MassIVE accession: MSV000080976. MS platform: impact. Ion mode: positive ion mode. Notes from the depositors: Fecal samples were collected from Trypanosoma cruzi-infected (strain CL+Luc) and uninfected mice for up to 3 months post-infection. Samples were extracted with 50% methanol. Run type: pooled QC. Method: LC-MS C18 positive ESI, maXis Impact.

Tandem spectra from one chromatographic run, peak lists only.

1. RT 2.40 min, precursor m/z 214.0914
214.0915/999
212.0751/229
202.0521/162
193.9511/81
186.0602/625
185.9379/47
184.0795/65
184.0436/101
174.9892/108
172.9750/65
168.9823/93
158.9356/50
158.0638/81
156.0908/44
142.9897/389
133.9842/260
130.0717/44
124.9800/71
115.9728/52
103.9985/55
98.9809/108
84.9657/322

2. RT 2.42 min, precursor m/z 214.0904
214.0906/999
212.0743/188
202.0543/55
193.9529/52
187.0611/41
186.0586/420
184.0821/40
184.0434/97
172.9740/29
170.9680/35
170.0635/31
163.9667/32
158.9924/57
158.0680/48
158.0132/29
156.0860/45
142.9896/199
133.9854/144
130.0710/56
124.9784/105
98.9794/30
84.9670/163

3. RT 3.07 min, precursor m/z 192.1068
192.1073/999
181.0792/71
174.0962/50
150.0957/617
149.0889/368
148.0850/46
135.0493/285
134.0658/386
121.9739/44
108.0857/303
107.0779/133
107.0552/149
106.0718/80

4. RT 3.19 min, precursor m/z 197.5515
194.9942/131
192.9877/86
189.9997/109
180.0470/117
176.9870/375
175.9847/75
174.9890/999
171.9919/119
158.9747/198
156.9795/370
156.0173/58
150.9593/58
140.9642/86
138.9692/223
137.0255/75
136.0547/54
125.0089/70
120.9596/123
108.0508/128
107.0664/92
106.9963/60
98.9910/47

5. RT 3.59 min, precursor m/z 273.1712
273.1694/201
252.9647/244
235.9599/52
234.9560/999
216.9436/133
198.9350/124
156.0166/166
108.0503/141
92.0563/107

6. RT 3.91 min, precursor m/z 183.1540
176.9861/171
174.9885/170
158.9743/74
156.9805/66
138.9707/68
116.9763/66
73.0906/47
72.0875/999

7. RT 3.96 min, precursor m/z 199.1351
194.9951/355
192.9965/48
177.9835/89
176.9846/999
175.9728/79
174.9858/847
168.9847/56
168.9671/53
159.9739/57
158.9752/235
157.9704/53
156.9771/199
150.9612/51
140.9639/232
138.9674/201
134.9471/48
125.0047/75
120.9589/71
116.9809/80
106.9974/122
84.9671/83
79.0036/48

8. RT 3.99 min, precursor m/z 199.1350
199.1373/51
194.9964/330
192.9863/76
177.9858/75
176.9850/855
175.9891/112
174.9865/999
170.9679/133
158.9751/465
156.9782/283
141.9675/74
140.9625/191
138.9694/204
125.0063/95
120.9574/123
106.9963/134

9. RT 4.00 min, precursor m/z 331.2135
331.2132/999
329.1963/114
269.9221/25
260.9219/30
226.9640/26

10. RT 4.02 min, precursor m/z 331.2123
331.2129/999
329.1963/106
278.9354/26
260.9230/28

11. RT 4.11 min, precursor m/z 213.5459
212.0374/999
198.0233/264
197.0181/82
194.0309/111
193.9508/79
180.0128/167
172.0905/118
170.0575/485
162.0042/94
161.0511/151
156.0156/227
142.9901/198
140.0224/163
132.0685/87
131.0632/67
129.0519/69
108.0500/644
102.9757/107
93.0625/115
92.0551/312
84.9666/243
80.0572/74

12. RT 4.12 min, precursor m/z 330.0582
324.0828/108
312.0902/103
311.0843/385
306.0674/115
288.0577/93
250.0092/168
248.0595/129
245.1059/121
230.0467/273
218.0285/108
212.0368/174
202.0371/127
173.0625/92
170.0605/177
157.0837/113
156.0824/999
156.0179/500
154.0661/127
127.0537/139
109.0534/105
108.0502/712
92.0572/220

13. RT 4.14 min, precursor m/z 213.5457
212.0383/999
200.9494/98
198.0241/271
194.0282/235
180.0097/179
179.9726/91
174.9845/101
172.0904/163
170.0583/463
162.0011/115
161.0535/165
158.9368/139
156.0164/190
142.9894/179
133.9833/143
131.0671/170
108.0500/728
107.0664/113
93.0624/94
92.0555/583
84.9654/259
70.9859/127

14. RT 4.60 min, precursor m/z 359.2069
359.2067/999
336.9184/56
314.2009/64
313.2010/142
297.9012/52
290.8983/63
262.9185/61

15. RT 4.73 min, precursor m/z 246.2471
246.2468/999
239.9424/85
228.2364/125
202.2205/53
106.0927/86
102.0977/85
88.0836/98
70.0709/47

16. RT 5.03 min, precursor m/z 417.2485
417.2478/999
372.2429/35
371.2424/133
368.8775/31
313.2051/33

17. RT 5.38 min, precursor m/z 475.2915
475.2898/999
430.3054/26
429.2842/112
428.8512/25
410.8287/41
270.0342/35
246.0309/27

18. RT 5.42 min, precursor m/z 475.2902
475.2911/999
430.2924/69
429.2835/100
246.0337/36
174.0484/34

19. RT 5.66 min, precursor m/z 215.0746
213.1168/128
212.1118/999
196.1167/82
193.9498/185
185.1179/96
184.1164/923
158.9374/102
156.0859/142
121.0214/69
110.9781/73
103.0131/107
98.9810/72
84.9649/88

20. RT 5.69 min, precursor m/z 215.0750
213.1152/69
212.1109/999
196.1164/48
185.1197/90
184.1168/954
156.0849/54
121.0222/80
103.0125/59

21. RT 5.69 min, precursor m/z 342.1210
342.1203/141
335.1039/48
334.1005/265
333.1182/45
328.1044/195
317.0908/42
316.0898/199
314.0914/107
298.0784/79
286.1121/50
269.1039/153
268.1001/999
212.1118/159
184.1171/56

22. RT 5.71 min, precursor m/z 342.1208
342.1219/133
335.1007/54
334.0998/263
333.1151/40
328.1047/169
319.0991/77
316.0903/193
314.0893/138
305.0854/46
298.0806/98
286.1106/49
269.1026/145
268.1005/999
212.1114/137
184.1154/70

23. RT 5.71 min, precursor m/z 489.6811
489.6806/77
388.1095/88
343.1239/112
342.1213/999
334.1069/74
333.1166/452
329.1084/53
328.1052/478
319.1012/151
316.0896/62
314.0903/229
305.0855/56
269.1033/59
268.1006/345

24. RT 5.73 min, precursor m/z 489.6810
489.6811/75
388.1095/95
343.1241/122
342.1212/999
334.1024/88
333.1165/428
329.1081/49
328.1056/519
319.1011/162
316.0883/68
314.0901/280
305.0860/61
269.1038/70
268.1004/404

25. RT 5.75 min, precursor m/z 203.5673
185.1208/71
184.1166/999
156.0851/80
121.0237/64
103.0134/68
85.0014/41
56.9709/43

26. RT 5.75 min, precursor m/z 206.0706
196.1150/43
185.1184/137
184.1165/999
156.0841/44
121.0219/52
103.0125/72
85.0011/46

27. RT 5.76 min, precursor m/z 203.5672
196.1182/57
185.1204/123
184.1171/999
156.0851/52
103.0131/77
85.0028/44

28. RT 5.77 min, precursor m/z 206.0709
185.1205/109
184.1162/999
174.9903/48
103.0129/69

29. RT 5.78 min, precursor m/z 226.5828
213.1157/331
212.1110/999
197.1027/70
185.1199/123
184.9681/122
184.1167/809
174.9906/84
166.9638/86
131.9785/74
121.0224/96
117.9861/91
116.9765/160
103.0119/88
85.0020/89

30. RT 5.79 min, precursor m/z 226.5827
213.1179/120
212.1120/999
200.9523/147
185.1203/239
184.1140/538
103.0087/91

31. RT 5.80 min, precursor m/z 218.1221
218.1219/231
213.1147/164
212.1113/999
190.0913/47
185.1194/141
184.1169/873
172.1125/45
162.0961/141
156.0863/45
139.0333/58
121.0221/86
103.0121/118
85.0009/40

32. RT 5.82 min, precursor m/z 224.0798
212.1093/868
194.9984/190
184.1154/960
176.9860/999
174.9880/192
158.9734/519

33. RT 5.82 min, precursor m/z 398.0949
398.0919/427
388.0725/197
378.0895/40
370.0576/75
364.1131/55
360.0794/50
346.0965/131
344.0876/85
337.1228/54
336.1234/196
335.1017/213
334.0996/999
328.0901/190
316.0900/800
310.0953/76
299.0872/42
298.0800/437
294.1075/48
281.0693/50
280.0697/144
276.0964/80
268.0981/96

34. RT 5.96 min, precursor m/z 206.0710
184.1160/999
84.9668/337

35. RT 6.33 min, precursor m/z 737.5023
737.5064/999
737.3961/29
737.2892/18

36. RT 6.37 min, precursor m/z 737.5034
737.5027/999
737.3712/32

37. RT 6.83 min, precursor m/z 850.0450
809.0081/169
807.9995/999
807.8927/40

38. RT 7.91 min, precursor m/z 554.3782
554.3757/999

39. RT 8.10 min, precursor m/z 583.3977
583.3963/999
117.0949/41

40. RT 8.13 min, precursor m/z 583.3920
583.3962/999
255.1602/29

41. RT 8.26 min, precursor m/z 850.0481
850.0496/55
808.9957/197
808.0010/999
115.0805/47

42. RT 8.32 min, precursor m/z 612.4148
612.4154/999
117.0949/47

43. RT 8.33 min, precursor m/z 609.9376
117.0965/999

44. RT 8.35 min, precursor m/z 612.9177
612.9187/999
611.3915/38
175.1329/42

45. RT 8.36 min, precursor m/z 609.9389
233.1816/625
117.0967/999

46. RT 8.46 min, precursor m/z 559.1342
559.1318/999
382.8369/49
358.0697/111
357.0732/140
356.0751/53
355.0703/56
301.0693/60
299.0655/146
287.0098/77
285.0196/64
226.0487/58
225.0412/62
224.0702/83
223.0661/86

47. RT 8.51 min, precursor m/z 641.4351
641.4354/999
638.1890/26
637.9475/26
175.1372/42
117.0973/103

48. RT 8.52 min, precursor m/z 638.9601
637.4401/392
233.1773/651
175.1359/942
117.0968/999

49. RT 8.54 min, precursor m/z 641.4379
641.4369/999
637.9322/21
371.2448/26
186.1296/21
175.1408/28
117.0963/66
108.0915/26

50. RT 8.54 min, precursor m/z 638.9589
637.4246/560
503.3171/407
496.3224/348
389.2584/398
176.1410/362
175.1372/538
117.0966/999

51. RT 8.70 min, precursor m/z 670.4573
670.4579/999
563.3824/23
371.2409/22
175.1362/47
117.0961/48

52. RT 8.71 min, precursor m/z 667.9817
525.3414/250
505.3326/278
233.1801/492
175.1368/476
117.0964/999
87.0476/340

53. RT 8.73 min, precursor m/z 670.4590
670.4562/999
622.4251/16
621.4193/30
504.3430/17
497.3349/17
175.1369/52
157.1315/29
117.0963/69
115.0776/17

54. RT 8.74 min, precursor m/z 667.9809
233.1745/251
175.1399/310
117.0954/999
115.0793/356

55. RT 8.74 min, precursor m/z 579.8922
559.3724/459
400.8430/321
87.0507/999

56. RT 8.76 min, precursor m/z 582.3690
582.3699/999
559.8727/78
559.3647/78
384.8360/51
255.1635/46
203.1344/59
87.0491/210

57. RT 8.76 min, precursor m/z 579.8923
559.3642/367
117.0945/190
87.0510/999

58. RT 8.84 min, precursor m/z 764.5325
764.5297/999
737.5015/105
679.4625/134
621.4143/115
563.3834/133
525.8524/136
505.3442/113
496.8368/125
467.3146/309
447.2936/239
438.7916/106
438.2857/154
409.2728/117
389.2552/147
380.2502/172
244.1711/104
233.1788/97
175.1367/194
157.1243/113
157.1081/111
117.0957/259
108.0889/146

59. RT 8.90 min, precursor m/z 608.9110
588.8910/579
588.3849/633
203.1377/699
117.0952/350
87.0494/999

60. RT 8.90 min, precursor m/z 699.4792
699.4803/999
696.9570/36
696.7255/36
696.4639/99
696.2157/79
695.9610/50
635.4264/22
389.2553/22
233.1814/46
215.1486/23
186.1277/41
175.1363/51
157.1256/25
117.0966/112
